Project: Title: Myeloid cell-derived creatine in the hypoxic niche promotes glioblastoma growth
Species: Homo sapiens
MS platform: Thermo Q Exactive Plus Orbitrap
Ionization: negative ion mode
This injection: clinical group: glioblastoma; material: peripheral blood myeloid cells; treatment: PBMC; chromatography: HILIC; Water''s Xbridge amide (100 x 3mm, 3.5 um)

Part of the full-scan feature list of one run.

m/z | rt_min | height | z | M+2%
123.989 | 4.04 | 4.6e4 | - | -
169.834 | 4.04 | 4.3e4 | - | -
157.976 | 4.04 | 3.7e4 | - | -
164.938 | 4.04 | 2.9e4 | - | -
130.992 | 4.07 | 2.4e5 | - | -
159.965 | 4.07 | 1.6e5 | - | -
245.895 | 4.07 | 1.4e5 | - | -
143.992 | 4.07 | 1.3e5 | - | -
124.984 | 4.07 | 1.3e5 | - | -
200.023 | 4.07 | 8.5e4 | - | -
236.005 | 4.07 | 7.1e4 | - | -
242.176 | 4.07 | 6.4e4 | - | -
161.914 | 4.07 | 5.2e4 | - | -
148.970 | 4.07 | 4.1e4 | - | -
203.023 | 4.07 | 3.9e4 | - | -
219.978 | 4.07 | 3.2e4 | - | -
225.927 | 4.10 | 1.9e5 | - | -
60.017 | 4.10 | 1.2e5 | - | -
135.895 | 4.10 | 1.0e5 | - | -
91.030 | 4.10 | 5.7e4 | - | -
170.833 | 4.10 | 4.6e4 | - | -
151.015 | 4.10 | 3.9e4 | - | -
118.990 | 4.10 | 3.4e4 | - | -
65.999 | 4.10 | 1.7e4 | - | -
118.899 | 4.13 | 6.3e4 | - | -
132.900 | 4.13 | 5.4e4 | - | -
63.993 | 4.13 | 4.9e4 | - | -
193.108 | 4.13 | 4.7e4 | - | -
137.892 | 4.13 | 4.7e4 | - | -
87.020 | 4.13 | 2.7e4 | - | -
62.040 | 4.13 | 1.6e4 | - | -
235.954 | 4.16 | 1.5e5 | - | -
137.918 | 4.16 | 4.7e4 | - | -
167.837 | 4.19 | 4.1e4 | - | -
155.046 | 4.19 | 2.4e4 | - | -
202.026 | 4.19 | 2.0e4 | - | -
121.944 | 4.23 | 4.8e4 | - | -
119.025 | 4.23 | 3.3e4 | - | -
141.011 | 4.23 | 3.2e4 | - | -
156.986 | 4.26 | 3.1e4 | - | -
